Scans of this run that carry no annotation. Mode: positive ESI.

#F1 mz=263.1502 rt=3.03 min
{120.085 <999>, 116.075 <212>, 103.058 <107>, 234.127 <83>, 121.087 <67>, 70.070 <66>, 84.086 <49>, 110.075 <46>, 146.064 <34>, 129.106 <31>}

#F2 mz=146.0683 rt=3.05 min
{128.054 <999>, 129.050 <283>, 91.059 <180>, 117.062 <96>, 130.047 <54>, 95.055 <45>, 118.068 <43>, 105.048 <37>, 77.043 <35>}

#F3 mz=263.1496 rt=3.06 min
{120.085 <999>, 116.075 <243>, 234.127 <221>, 103.059 <166>, 121.088 <121>, 70.071 <81>, 150.059 <64>, 203.084 <59>, 146.063 <50>, 110.077 <40>, 235.130 <36>, 179.087 <30>}

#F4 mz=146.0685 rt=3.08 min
{128.054 <999>, 129.051 <279>, 91.059 <138>, 117.062 <112>, 105.049 <74>, 118.068 <60>, 130.046 <49>, 75.029 <42>, 92.063 <34>}

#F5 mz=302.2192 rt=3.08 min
{188.074 <999>, 132.106 <590>, 72.086 <522>, 146.064 <457>, 86.102 <355>, 159.095 <349>, 143.123 <289>, 203.143 <244>, 132.085 <206>, 144.085 <204>, 157.138 <190>, 205.101 <150>, 171.116 <144>, 189.077 <142>, 129.105 <140>, 84.085 <128>, 120.086 <110>, 110.076 <98>}

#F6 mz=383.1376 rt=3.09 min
{146.064 <999>, 192.069 <520>, 110.076 <472>, 223.158 <167>, 147.066 <163>, 174.060 <153>, 178.138 <145>, 120.084 <137>, 136.080 <102>, 336.191 <98>, 86.101 <90>, 129.105 <74>, 251.153 <65>, 193.073 <52>, 162.059 <40>, 111.078 <38>, 252.159 <38>, 128.055 <36>}

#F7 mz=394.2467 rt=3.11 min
{86.101 <999>, 185.168 <601>, 279.137 <579>, 120.085 <359>, 136.080 <278>, 70.071 <243>, 110.076 <218>, 72.086 <196>, 182.086 <179>, 165.059 <176>, 213.164 <133>, 129.105 <119>, 156.081 <112>, 186.172 <95>, 146.063 <91>, 280.140 <89>, 116.074 <81>, 215.143 <80>}

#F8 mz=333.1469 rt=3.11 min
{123.048 <999>, 161.064 <457>, 233.154 <428>, 173.132 <374>, 72.087 <311>, 86.101 <252>, 128.112 <250>, 149.065 <231>, 132.104 <202>, 74.065 <193>, 175.081 <167>, 187.149 <162>, 137.064 <162>, 261.133 <160>, 201.127 <140>, 187.078 <135>, 215.141 <133>, 264.081 <129>}

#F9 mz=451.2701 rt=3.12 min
{162.059 <999>, 263.142 <278>, 163.061 <144>, 141.070 <110>, 120.085 <108>, 136.080 <93>, 86.101 <91>, 70.071 <77>, 264.146 <76>, 147.117 <59>, 84.087 <56>, 169.064 <56>, 129.107 <54>, 157.139 <53>, 209.105 <52>, 130.091 <44>, 143.122 <43>, 155.086 <42>}

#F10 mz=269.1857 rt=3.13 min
{133.105 <999>, 179.110 <681>, 107.090 <657>, 119.089 <609>, 105.074 <600>, 147.121 <567>, 173.136 <553>, 175.117 <476>, 95.090 <472>, 145.105 <466>, 93.075 <431>, 149.100 <415>, 135.084 <397>, 109.106 <379>, 207.141 <348>, 191.147 <340>, 81.075 <320>, 159.121 <298>}

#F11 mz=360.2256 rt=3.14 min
{243.138 <999>, 132.106 <930>, 201.126 <836>, 197.133 <767>, 86.102 <701>, 102.060 <596>, 72.086 <562>, 143.122 <410>, 120.085 <405>, 84.050 <326>, 110.075 <219>, 84.084 <188>, 130.091 <183>, 170.064 <176>, 185.168 <167>, 229.123 <167>, 136.081 <155>, 116.075 <147>}

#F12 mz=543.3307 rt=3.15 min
{230.117 <999>, 86.101 <328>, 183.116 <152>, 201.127 <151>, 213.090 <123>, 231.119 <119>, 268.167 <118>, 215.142 <99>, 136.080 <86>, 343.197 <82>, 187.077 <78>, 187.148 <77>, 199.185 <76>, 110.076 <75>, 70.070 <69>, 173.131 <68>, 155.086 <67>, 156.081 <63>}

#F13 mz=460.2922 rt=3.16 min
{173.132 <999>, 147.080 <727>, 86.101 <458>, 201.127 <427>, 130.054 <350>, 260.165 <324>, 174.136 <117>, 243.139 <114>, 199.185 <76>, 242.153 <64>, 148.083 <60>, 231.100 <57>, 187.146 <54>, 323.095 <52>, 136.080 <51>, 202.133 <51>, 229.123 <51>, 256.062 <51>}

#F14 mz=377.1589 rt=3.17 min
{243.091 <999>, 172.091 <188>, 244.093 <122>, 216.080 <112>, 200.086 <70>, 359.138 <53>, 198.070 <37>, 120.085 <33>}

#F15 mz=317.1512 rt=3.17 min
{123.048 <999>, 175.079 <913>, 149.064 <420>, 137.064 <201>, 163.079 <195>, 86.102 <166>, 110.076 <166>, 176.085 <153>, 130.090 <151>, 129.107 <144>, 70.071 <141>, 147.118 <136>, 299.131 <134>, 161.063 <132>, 160.056 <117>, 118.073 <116>, 84.086 <100>, 120.085 <90>}

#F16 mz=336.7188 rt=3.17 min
{175.079 <999>, 123.048 <835>, 149.064 <413>, 163.080 <231>, 176.083 <177>, 120.085 <149>, 137.064 <135>, 86.101 <135>, 129.107 <126>, 161.063 <115>, 160.055 <94>, 193.090 <72>, 110.075 <71>, 116.074 <70>, 129.072 <70>, 201.128 <68>, 147.049 <62>, 164.082 <61>}

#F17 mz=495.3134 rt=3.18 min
{466.272 <999>, 478.273 <417>, 155.122 <402>, 421.215 <377>, 467.275 <359>, 452.258 <291>, 225.095 <264>, 112.116 <238>, 350.177 <206>, 129.143 <157>, 479.277 <156>, 100.080 <135>, 253.089 <129>, 422.218 <122>, 271.100 <113>, 453.258 <110>, 324.161 <100>, 229.206 <96>}

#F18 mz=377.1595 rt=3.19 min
{243.091 <999>, 172.092 <173>, 244.092 <130>, 216.080 <122>, 120.084 <106>, 359.139 <67>, 200.084 <66>, 86.100 <54>, 129.106 <53>, 198.069 <37>, 84.086 <36>, 159.096 <36>, 130.091 <31>}

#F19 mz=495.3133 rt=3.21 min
{466.272 <999>, 478.272 <448>, 421.214 <390>, 155.122 <372>, 467.275 <332>, 452.256 <297>, 225.094 <282>, 112.116 <251>, 129.142 <192>, 479.275 <158>, 350.177 <156>, 100.080 <150>, 253.089 <131>, 422.218 <114>, 271.099 <109>, 453.260 <104>, 229.206 <96>, 324.162 <81>}

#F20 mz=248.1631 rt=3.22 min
{225.094 <999>, 155.122 <617>, 112.116 <239>, 226.098 <153>, 133.105 <153>, 84.086 <150>, 210.072 <143>, 131.053 <133>, 91.059 <132>, 107.054 <127>, 113.076 <118>, 119.052 <100>, 120.062 <92>, 179.089 <75>, 207.084 <72>, 182.076 <70>, 104.067 <68>, 105.074 <67>}

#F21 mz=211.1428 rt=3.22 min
{133.105 <999>, 105.074 <616>, 109.069 <420>, 151.115 <402>, 81.075 <323>, 91.059 <319>, 95.053 <222>, 147.121 <207>, 109.106 <186>, 93.075 <157>, 79.059 <120>, 131.090 <99>, 119.089 <99>, 107.089 <90>, 134.109 <88>, 151.081 <86>, 67.061 <84>, 137.063 <82>}

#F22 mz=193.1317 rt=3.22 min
{133.105 <999>, 105.074 <733>, 91.059 <411>, 146.064 <306>, 131.089 <185>, 128.053 <146>, 79.059 <120>, 134.108 <74>, 147.122 <74>, 119.089 <73>, 105.050 <69>, 117.072 <52>, 132.049 <46>, 147.066 <46>, 103.059 <46>, 93.073 <40>, 107.054 <38>, 135.049 <30>}

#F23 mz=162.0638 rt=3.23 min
{116.054 <999>, 144.048 <767>, 89.043 <241>, 122.064 <194>, 118.069 <149>, 146.064 <106>, 117.056 <91>, 104.053 <76>, 94.070 <76>, 91.059 <72>, 126.035 <60>, 105.050 <60>, 134.062 <54>, 119.051 <54>, 92.057 <41>, 90.047 <36>, 145.050 <32>, 133.055 <31>}

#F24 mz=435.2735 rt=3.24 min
{86.101 <999>, 227.106 <960>, 185.169 <941>, 199.112 <884>, 204.137 <642>, 318.180 <568>, 147.117 <392>, 129.107 <355>, 329.185 <341>, 70.071 <303>, 301.153 <289>, 431.265 <264>, 173.131 <253>, 215.142 <245>, 72.087 <242>, 130.091 <228>, 340.189 <191>, 283.143 <181>}

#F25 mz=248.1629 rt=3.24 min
{225.094 <999>, 155.122 <661>, 112.117 <226>, 210.071 <159>, 84.086 <149>, 131.054 <145>, 226.098 <144>, 120.061 <130>, 107.054 <124>, 91.059 <123>, 113.075 <118>, 119.053 <109>, 182.077 <90>, 103.058 <81>, 207.084 <80>, 179.089 <76>, 104.066 <67>, 101.075 <54>}

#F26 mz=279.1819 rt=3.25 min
{86.101 <999>, 120.085 <722>, 166.090 <153>, 121.090 <59>, 87.105 <56>, 69.075 <54>, 167.110 <54>, 103.058 <42>, 131.053 <31>}

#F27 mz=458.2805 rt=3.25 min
{222.116 <999>, 206.121 <945>, 221.131 <235>, 223.119 <191>, 441.241 <186>, 205.137 <159>, 292.206 <147>, 207.124 <144>, 293.190 <140>, 310.214 <125>, 86.102 <124>, 277.195 <123>, 294.220 <119>, 276.211 <116>, 130.091 <107>, 123.048 <107>, 165.058 <105>, 136.079 <92>}

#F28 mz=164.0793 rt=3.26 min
{122.064 <999>, 118.069 <461>, 146.064 <366>, 94.070 <323>, 104.054 <318>, 91.059 <286>, 117.062 <164>, 136.080 <144>, 119.054 <143>, 105.050 <107>, 116.053 <101>, 123.067 <80>, 162.058 <56>, 128.053 <52>, 134.064 <51>, 95.054 <50>, 93.063 <44>, 119.073 <42>}

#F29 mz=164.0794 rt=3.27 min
{122.064 <999>, 118.069 <493>, 94.070 <410>, 104.054 <349>, 146.064 <345>, 91.059 <326>, 117.061 <149>, 119.054 <136>, 136.080 <131>, 105.050 <116>, 116.054 <87>, 128.054 <77>, 93.063 <68>, 123.067 <64>, 134.064 <62>, 95.054 <55>, 110.065 <51>, 162.059 <46>}

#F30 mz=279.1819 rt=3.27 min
{86.102 <999>, 120.085 <714>, 166.091 <139>, 69.075 <83>, 121.089 <79>, 191.074 <72>, 103.059 <54>, 87.105 <47>, 110.077 <44>, 167.092 <42>, 147.119 <40>, 107.053 <38>, 149.063 <33>, 84.086 <32>}

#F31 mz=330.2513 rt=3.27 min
{171.154 <999>, 72.086 <882>, 164.074 <265>, 86.102 <227>, 231.174 <181>, 199.148 <162>, 165.078 <129>, 110.077 <119>, 268.101 <118>, 173.132 <98>, 172.156 <91>, 132.106 <82>, 129.107 <71>, 123.048 <69>, 185.169 <66>, 84.086 <66>, 120.087 <63>, 136.081 <63>}

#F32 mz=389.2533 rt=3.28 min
{173.133 <999>, 86.101 <542>, 189.127 <211>, 201.128 <183>, 136.080 <165>, 319.138 <156>, 110.075 <110>, 120.085 <106>, 129.107 <88>, 164.075 <88>, 174.136 <88>, 132.105 <69>, 130.092 <68>, 84.085 <65>, 72.086 <57>, 199.185 <55>, 70.070 <51>, 229.157 <49>}

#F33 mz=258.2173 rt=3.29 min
{240.199 <999>, 222.189 <356>, 241.203 <104>, 95.090 <44>, 81.075 <35>, 223.191 <35>, 70.071 <32>}

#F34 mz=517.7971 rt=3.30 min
{127.091 <999>, 155.086 <968>, 286.144 <793>, 136.079 <652>, 159.117 <603>, 187.112 <572>, 224.106 <533>, 147.117 <529>, 171.117 <520>, 242.117 <482>, 130.091 <452>, 143.122 <444>, 258.147 <377>, 251.104 <332>, 86.101 <299>, 279.100 <286>, 246.185 <277>, 129.106 <237>}

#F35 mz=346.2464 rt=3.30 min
{187.148 <999>, 86.101 <311>, 142.128 <274>, 123.048 <194>, 120.085 <175>, 143.124 <138>, 84.086 <133>, 101.075 <122>, 129.107 <120>, 240.109 <72>, 130.092 <71>, 131.074 <71>, 245.189 <67>, 74.066 <60>, 72.086 <58>, 136.081 <56>, 188.148 <55>, 159.099 <55>}

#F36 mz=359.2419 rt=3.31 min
{200.143 <999>, 86.102 <843>, 155.122 <783>, 141.106 <753>, 183.115 <400>, 255.069 <394>, 182.085 <245>, 279.068 <226>, 166.092 <222>, 229.122 <219>, 132.105 <187>, 212.093 <173>, 228.137 <173>, 237.057 <172>, 138.096 <154>, 187.110 <154>, 110.075 <144>, 129.107 <143>}

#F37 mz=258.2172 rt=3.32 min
{240.199 <999>, 222.189 <420>, 241.203 <106>, 95.090 <57>, 81.075 <54>, 223.191 <40>}

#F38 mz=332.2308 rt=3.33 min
{173.132 <999>, 86.102 <424>, 123.049 <218>, 128.111 <176>, 110.076 <129>, 120.084 <114>, 84.085 <105>, 72.086 <101>, 201.127 <98>, 174.136 <89>, 149.065 <87>, 147.049 <76>, 242.059 <74>, 87.106 <64>, 156.084 <61>, 132.106 <61>, 130.092 <58>, 161.063 <58>}

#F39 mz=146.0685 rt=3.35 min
{128.054 <999>, 129.051 <241>, 130.047 <40>, 105.049 <34>, 101.043 <30>}

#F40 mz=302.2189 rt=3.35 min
{86.101 <999>, 143.122 <754>, 132.107 <180>, 120.085 <157>, 218.158 <132>, 129.105 <118>, 84.086 <92>, 189.126 <71>, 110.076 <55>, 87.105 <52>, 107.053 <52>, 202.113 <50>, 102.095 <41>, 159.097 <38>, 171.117 <37>, 144.125 <36>, 216.127 <36>, 145.054 <31>}

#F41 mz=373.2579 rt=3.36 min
{197.132 <999>, 196.148 <875>, 86.101 <839>, 242.152 <460>, 214.158 <434>, 132.107 <380>, 84.050 <250>, 224.145 <244>, 129.071 <242>, 315.171 <235>, 243.140 <194>, 152.111 <185>, 84.086 <173>, 101.075 <160>, 252.142 <158>, 225.127 <148>, 83.065 <147>, 312.161 <146>}

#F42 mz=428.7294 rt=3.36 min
{120.085 <999>, 177.060 <470>, 136.079 <423>, 86.101 <290>, 215.145 <271>, 110.075 <260>, 72.086 <229>, 219.152 <228>, 159.096 <176>, 130.090 <159>, 70.070 <150>, 145.031 <135>, 187.149 <116>, 84.086 <115>, 197.133 <112>, 147.117 <101>, 116.076 <96>, 201.126 <94>}

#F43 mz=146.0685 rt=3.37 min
{128.054 <999>, 129.051 <240>, 105.049 <61>, 130.046 <30>}

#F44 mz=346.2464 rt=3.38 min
{187.148 <999>, 86.101 <271>, 275.150 <169>, 142.127 <162>, 123.048 <133>, 143.122 <117>, 101.076 <88>, 299.094 <76>, 177.059 <71>, 205.052 <56>, 188.151 <52>, 74.065 <48>, 233.152 <45>, 257.083 <45>, 215.140 <44>, 132.106 <41>, 281.084 <39>, 126.131 <34>}

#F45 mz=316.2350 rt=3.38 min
{86.101 <999>, 157.137 <324>, 132.106 <298>, 203.143 <174>, 185.134 <135>, 188.075 <127>, 146.062 <65>, 110.077 <63>, 120.084 <59>, 84.084 <49>, 129.106 <41>, 133.106 <39>, 158.141 <37>, 239.071 <35>, 257.078 <35>, 159.095 <34>, 147.117 <33>, 123.049 <33>}

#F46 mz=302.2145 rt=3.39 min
{86.101 <999>, 143.122 <677>, 120.085 <527>, 132.106 <463>, 129.106 <322>, 256.195 <305>, 107.053 <285>, 110.075 <281>, 263.145 <194>, 84.087 <170>, 189.124 <170>, 206.118 <140>, 238.185 <139>, 130.089 <102>, 103.057 <100>, 136.080 <99>, 144.122 <95>, 139.044 <79>}

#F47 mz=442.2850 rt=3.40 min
{206.121 <999>, 205.137 <174>, 277.195 <162>, 207.124 <138>, 276.210 <120>, 107.053 <108>, 294.221 <107>, 425.246 <86>, 220.137 <74>, 72.086 <50>, 149.063 <45>, 223.148 <41>, 278.198 <32>}

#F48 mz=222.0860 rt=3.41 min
{162.059 <999>, 144.049 <162>, 107.053 <140>, 134.064 <104>, 148.043 <65>, 116.054 <63>, 163.062 <62>, 206.121 <34>}

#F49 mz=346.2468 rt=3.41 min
{86.101 <999>, 187.148 <858>, 233.152 <345>, 142.127 <268>, 132.105 <189>, 110.075 <178>, 74.065 <125>, 120.086 <109>, 215.141 <100>, 275.151 <99>, 101.075 <98>, 84.088 <81>, 129.105 <73>, 87.105 <69>, 243.132 <68>, 140.074 <66>, 130.089 <61>, 144.106 <59>}

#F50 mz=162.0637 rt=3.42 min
{116.054 <999>, 144.048 <545>, 89.043 <330>, 134.064 <126>, 120.049 <90>, 117.057 <84>, 90.047 <63>, 129.048 <51>, 94.069 <49>, 145.052 <46>, 121.052 <40>, 92.053 <39>, 106.070 <35>, 107.054 <35>, 133.056 <34>, 91.059 <33>}

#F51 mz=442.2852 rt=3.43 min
{206.121 <999>, 205.137 <167>, 207.124 <140>, 277.194 <139>, 107.053 <135>, 276.210 <105>, 294.221 <100>, 425.245 <73>, 220.136 <67>, 72.086 <56>, 149.064 <48>, 223.147 <40>}

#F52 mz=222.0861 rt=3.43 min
{162.059 <999>, 144.049 <151>, 134.064 <117>, 116.053 <76>, 163.062 <67>, 148.044 <57>, 107.053 <49>}

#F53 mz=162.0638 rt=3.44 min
{116.054 <999>, 144.049 <443>, 89.043 <355>, 134.062 <131>, 120.048 <126>, 92.055 <95>, 105.050 <62>, 117.058 <59>, 107.054 <54>, 145.053 <44>, 91.060 <42>, 90.048 <41>, 130.070 <31>}

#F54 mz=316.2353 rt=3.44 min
{86.101 <999>, 157.138 <634>, 159.095 <317>, 188.074 <258>, 179.074 <212>, 225.079 <176>, 132.106 <162>, 132.083 <152>, 120.085 <147>, 146.064 <133>, 172.113 <127>, 185.133 <98>, 137.063 <98>, 314.214 <88>, 144.086 <85>, 203.142 <85>, 130.091 <66>, 245.189 <65>}

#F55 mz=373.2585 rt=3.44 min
{86.101 <999>, 157.138 <656>, 132.107 <348>, 243.138 <275>, 120.084 <251>, 143.122 <235>, 197.132 <214>, 215.142 <157>, 130.090 <147>, 84.086 <130>, 189.127 <130>, 185.131 <119>, 116.075 <107>, 84.051 <99>, 252.145 <93>, 156.085 <92>, 110.075 <85>, 136.081 <82>}

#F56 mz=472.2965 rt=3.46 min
{206.121 <999>, 236.132 <971>, 137.063 <201>, 235.147 <193>, 455.256 <191>, 277.194 <175>, 307.206 <170>, 205.137 <155>, 237.134 <154>, 276.210 <149>, 306.220 <144>, 294.220 <144>, 207.125 <127>, 324.230 <120>, 107.054 <89>, 220.136 <80>, 72.087 <79>, 250.148 <68>}

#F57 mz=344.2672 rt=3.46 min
{86.101 <999>, 185.169 <480>, 229.157 <283>, 72.086 <225>, 70.071 <100>, 187.147 <88>, 245.188 <67>, 87.104 <67>, 132.107 <65>, 213.166 <61>, 110.076 <61>, 120.086 <52>, 230.160 <50>, 84.085 <43>, 142.128 <42>, 187.097 <41>, 215.145 <37>, 130.091 <34>}

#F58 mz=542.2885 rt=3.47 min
{236.116 <999>, 313.179 <389>, 279.173 <285>, 187.148 <283>, 349.200 <279>, 218.105 <248>, 86.102 <242>, 265.158 <185>, 331.191 <185>, 295.169 <150>, 200.096 <135>, 269.155 <123>, 279.138 <120>, 159.097 <114>, 237.120 <111>, 215.141 <102>, 458.229 <99>, 166.091 <93>}

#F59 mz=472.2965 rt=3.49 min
{206.121 <999>, 236.131 <943>, 137.063 <232>, 277.194 <191>, 205.137 <189>, 235.147 <177>, 455.255 <168>, 307.206 <165>, 237.135 <161>, 306.220 <143>, 207.124 <135>, 294.220 <121>, 276.209 <113>, 324.230 <89>, 107.053 <88>, 220.135 <78>, 250.146 <77>, 72.086 <73>}

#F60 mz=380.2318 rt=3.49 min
{187.148 <999>, 86.101 <239>, 142.127 <182>, 120.085 <106>, 188.150 <85>, 143.123 <83>, 101.075 <78>, 166.090 <64>, 74.065 <48>}

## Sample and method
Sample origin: Mus musculus
Instrument: impact
Preparation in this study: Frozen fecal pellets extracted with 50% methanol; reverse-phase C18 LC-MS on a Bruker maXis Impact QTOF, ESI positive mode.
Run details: extract: 50% methanol; infection phase: post; method: LC-MS C18 positive ESI, maXis Impact; treatment: Trypanosoma cruzi infection (CL+Luc); material: feces; health: Chagas disease (infected); latitude and longitude as deposited: 32.84 N, 117.26 W; time: day 35 post-infection
